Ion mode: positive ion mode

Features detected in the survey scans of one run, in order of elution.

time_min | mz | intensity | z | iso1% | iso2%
10.25 | 381.238 | 2.5e1 | - | - | -
10.27 | 360.290 | 6.3e1 | - | - | -
10.27 | 730.731 | 1.3e1 | - | - | -
10.27 | 366.130 | 5.3e1 | - | - | -
10.27 | 706.276 | 5.0e1 | - | - | -
10.27 | 571.193 | 3.2e1 | - | - | -
10.27 | 111.987 | 1.5e1 | - | - | -
10.27 | 741.223 | 1.3e1 | - | - | -
10.28 | 702.286 | 4.1e1 | - | - | -
10.28 | 1043.423 | 2.1e1 | - | - | -
10.28 | 573.199 | 1.8e1 | - | - | -
10.29 | 158.003 | 2.9e1 | - | - | -
10.29 | 100.513 | 2.3e1 | - | - | -
10.29 | 102.019 | 1.4e1 | - | - | -
10.30 | 704.772 | 5.2e1 | - | - | -
10.30 | 139.987 | 2.0e1 | - | - | -
10.30 | 347.270 | 1.4e1 | - | - | -
10.31 | 677.322 | 7.4e1 | - | - | -
10.31 | 733.232 | 3.4e1 | - | - | -
10.31 | 130.012 | 1.5e1 | - | - | -
10.31 | 154.990 | 1.5e1 | - | - | -
10.32 | 337.221 | 4.6e1 | - | - | -
10.32 | 406.156 | 1.8e1 | - | - | -
10.33 | 705.775 | 4.7e1 | 1 | 62 | -
10.33 | 243.205 | 3.6e1 | - | - | -
10.33 | 661.308 | 3.6e1 | - | - | -
10.33 | 269.169 | 1.6e1 | - | - | -
10.33 | 382.248 | 1.6e1 | - | - | -
10.33 | 358.143 | 1.5e1 | - | - | -
10.33 | 1044.421 | 1.5e1 | - | - | -
10.33 | 366.131 | 7.1e1 | - | - | -
10.33 | 367.632 | 4.2e1 | - | - | -
10.33 | 569.200 | 3.2e1 | - | - | -
10.33 | 734.232 | 1.6e1 | - | - | -
10.34 | 390.301 | 3.0e1 | - | - | -
10.35 | 1032.433 | 2.1e1 | - | - | -
10.35 | 728.246 | 2.0e1 | - | - | -
10.36 | 368.126 | 5.3e1 | - | - | -
10.36 | 615.257 | 2.3e1 | - | - | -
10.36 | 728.237 | 1.5e1 | 1 | 60 | -
10.38 | 707.279 | 3.0e1 | - | - | -
10.38 | 1152.564 | 2.2e1 | - | - | -
10.38 | 111.986 | 1.9e1 | - | - | -
10.39 | 184.983 | 2.0e1 | - | - | -
10.40 | 128.955 | 3.3e1 | - | - | -
10.41 | 111.526 | 2.0e1 | - | - | -
10.42 | 130.969 | 2.8e1 | - | - | -
10.44 | 1033.448 | 1.6e1 | - | - | -
10.44 | 316.310 | 1.4e1 | - | - | -
10.44 | 139.988 | 2.6e1 | - | - | -
10.45 | 492.239 | 6.1e1 | 1 | 28 | -
10.45 | 498.231 | 1.6e1 | - | - | -
10.45 | 181.123 | 1.5e1 | - | - | -
10.46 | 186.954 | 3.2e1 | - | - | -
10.48 | 130.971 | 3.1e1 | - | - | -
10.49 | 158.962 | 7.6e1 | - | - | -
10.49 | 452.215 | 3.9e1 | - | - | -
10.50 | 521.242 | 7.9e1 | - | - | -
10.51 | 540.265 | 4.4e1 | - | - | -
10.54 | 732.231 | 3.5e1 | - | - | -
10.54 | 480.275 | 1.3e1 | - | - | -
10.54 | 733.234 | 3.0e1 | - | - | -
10.54 | 617.208 | 2.3e1 | - | - | -
10.54 | 243.209 | 2.1e1 | - | - | -
10.55 | 367.125 | 6.6e1 | 2 | 43 | -
10.55 | 705.274 | 4.2e1 | - | - | -
10.55 | 515.279 | 4.1e1 | 1 | 35 | -
10.55 | 732.251 | 2.9e1 | - | - | -
10.56 | 659.314 | 3.1e1 | - | - | -
10.56 | 368.124 | 2.9e1 | - | - | -
10.57 | 497.269 | 4.7e1 | - | - | -
10.57 | 186.955 | 3.5e1 | - | - | -
10.57 | 128.952 | 2.5e1 | - | - | -
10.58 | 293.204 | 4.1e1 | - | - | -
10.58 | 677.324 | 3.0e1 | - | - | -
10.59 | 355.255 | 2.2e1 | - | - | -
10.60 | 731.221 | 7.8e1 | - | - | -
10.60 | 733.244 | 3.2e1 | - | - | -
10.60 | 309.199 | 2.1e1 | - | - | -
10.61 | 336.243 | 3.9e1 | - | - | -
10.61 | 659.303 | 3.4e1 | - | - | -
10.61 | 706.266 | 2.7e1 | - | - | -
10.61 | 677.309 | 2.3e1 | - | - | -
10.62 | 497.279 | 4.4e1 | - | - | -
10.62 | 707.232 | 2.0e1 | - | - | -
10.63 | 112.020 | 6.4e1 | - | - | -
10.63 | 128.956 | 2.9e1 | - | - | -
10.63 | 366.131 | 2.1e1 | - | - | -
10.63 | 596.236 | 2.0e1 | - | - | -
10.63 | 705.788 | 2.0e1 | - | - | -
10.64 | 731.233 | 8.4e1 | - | - | -
10.64 | 336.247 | 4.2e1 | - | - | -
10.64 | 367.628 | 2.5e1 | - | - | -
10.64 | 478.257 | 2.5e1 | - | - | -
10.64 | 1152.521 | 1.6e1 | - | - | -
10.65 | 617.223 | 3.0e1 | - | - | -
10.65 | 702.301 | 2.5e1 | - | - | -
10.65 | 115.970 | 2.1e1 | - | - | -
10.67 | 130.970 | 3.1e1 | - | - | -
10.68 | 452.222 | 2.5e1 | - | - | -
10.69 | 186.957 | 3.2e1 | - | - | -
10.69 | 141.003 | 1.8e1 | - | - | -
10.71 | 412.189 | 1.7e1 | - | - | -
10.71 | 540.261 | 2.7e1 | - | - | -
10.72 | 139.991 | 2.6e1 | - | - | -
10.73 | 494.296 | 1.5e1 | - | - | -
10.75 | 492.235 | 3.9e1 | - | - | -
10.75 | 128.954 | 3.0e1 | - | - | -
10.75 | 158.001 | 3.0e1 | - | - | -
10.78 | 113.968 | 4.6e1 | - | - | -
10.80 | 184.981 | 2.5e1 | - | - | -
10.83 | 520.226 | 5.7e1 | - | - | -
10.83 | 130.971 | 2.9e1 | - | - | -
10.85 | 520.236 | 4.6e1 | - | - | -
10.85 | 100.513 | 2.8e1 | - | - | -
10.86 | 111.987 | 1.7e1 | - | - | -
10.86 | 241.874 | 1.5e1 | - | - | -
10.87 | 112.522 | 1.5e1 | - | - | -
10.89 | 186.959 | 3.1e1 | - | - | -
10.91 | 141.966 | 4.2e1 | - | - | -
10.91 | 110.022 | 3.1e1 | - | - | -
10.92 | 139.994 | 3.6e1 | - | - | -
10.93 | 140.998 | 1.6e1 | - | - | -
10.93 | 113.022 | 1.6e1 | - | - | -
10.93 | 333.120 | 3.0e1 | - | - | -
10.93 | 115.967 | 2.0e1 | - | - | -
10.95 | 1046.429 | 1.4e1 | - | - | -
10.95 | 335.115 | 1.3e1 | - | - | -
10.97 | 577.232 | 3.6e1 | - | - | -
10.98 | 101.075 | 1.5e1 | - | - | -
10.99 | 128.954 | 3.4e1 | - | - | -
10.99 | 331.117 | 2.8e1 | - | - | -
10.99 | 130.974 | 2.2e1 | - | - | -
11.01 | 111.523 | 2.7e1 | - | - | -
11.01 | 317.195 | 1.6e1 | - | - | -
11.03 | 130.968 | 2.4e1 | - | - | -
11.04 | 158.003 | 2.5e1 | - | - | -
11.05 | 141.961 | 4.0e1 | - | - | -
11.05 | 470.206 | 2.5e1 | - | - | -
11.05 | 241.187 | 1.4e1 | - | - | -
11.05 | 732.232 | 1.3e1 | - | - | -
11.06 | 696.361 | 2.8e1 | - | - | -
11.07 | 112.019 | 7.1e1 | - | - | -
11.08 | 558.124 | 5.3e1 | - | - | -
11.09 | 1010.432 | 4.3e1 | - | - | -
11.09 | 1031.373 | 2.4e1 | - | - | -
11.09 | 115.970 | 2.0e1 | - | - | -
11.09 | 701.317 | 6.1e1 | 1 | 39 | -
11.09 | 100.512 | 2.8e1 | - | - | -
11.10 | 259.197 | 3.1e1 | - | - | -
11.10 | 110.021 | 2.6e1 | - | - | -
11.10 | 560.135 | 2.4e1 | - | - | -
11.10 | 1063.315 | 2.1e1 | - | - | -
11.11 | 335.230 | 4.7e1 | - | - | -
11.11 | 1011.424 | 2.3e1 | - | - | -
11.11 | 543.171 | 2.2e1 | - | - | -
11.12 | 113.967 | 3.7e1 | - | - | -
11.12 | 529.190 | 2.1e1 | - | - | -
11.12 | 281.074 | 1.7e1 | - | - | -
11.13 | 561.132 | 5.0e1 | - | - | -
11.13 | 469.095 | 2.2e1 | - | - | -
11.13 | 143.960 | 2.0e1 | - | - | -
11.14 | 528.197 | 5.7e1 | - | - | -
11.14 | 702.324 | 3.2e1 | - | - | -
11.14 | 461.148 | 2.4e1 | - | - | -
11.15 | 184.979 | 2.5e1 | - | - | -
11.15 | 991.398 | 1.7e1 | - | - | -
11.15 | 559.129 | 5.2e1 | - | - | -
11.15 | 1010.413 | 4.7e1 | - | - | -
11.15 | 469.081 | 2.1e1 | - | - | -
11.15 | 229.035 | 1.6e1 | - | - | -
11.17 | 488.219 | 6.2e1 | - | - | -
11.17 | 984.441 | 3.0e1 | - | - | -
11.17 | 494.290 | 2.8e1 | - | - | -
11.19 | 1062.333 | 1.7e1 | - | - | -
11.20 | 128.952 | 2.8e1 | - | - | -
11.20 | 460.249 | 1.6e1 | - | - | -
11.20 | 1024.513 | 2.5e1 | - | - | -
11.21 | 413.195 | 1.6e1 | - | - | -
11.22 | 997.537 | 5.7e1 | - | - | -
11.23 | 412.180 | 6.0e1 | - | - | -
11.23 | 602.205 | 3.0e1 | - | - | -
11.23 | 622.225 | 1.7e1 | - | - | -
11.23 | 337.153 | 1.5e1 | - | - | -
11.24 | 158.002 | 2.3e1 | - | - | -
11.24 | 536.167 | 1.8e1 | - | - | -
11.25 | 547.259 | 2.6e1 | - | - | -
11.25 | 110.024 | 2.4e1 | - | - | -
11.25 | 1040.563 | 2.4e1 | - | - | -
11.25 | 535.190 | 2.2e1 | - | - | -
11.25 | 113.018 | 1.4e1 | - | - | -
11.26 | 139.991 | 3.3e1 | - | - | -
11.26 | 113.969 | 3.1e1 | - | - | -
11.26 | 562.242 | 4.3e1 | - | - | -
11.26 | 619.207 | 3.7e1 | 1 | 57 | -
11.26 | 186.956 | 2.7e1 | - | - | -
11.27 | 632.143 | 4.7e1 | - | - | -
11.28 | 633.153 | 7.6e1 | - | - | -
11.28 | 158.962 | 5.3e1 | - | - | -
11.28 | 240.093 | 4.2e1 | - | - | -
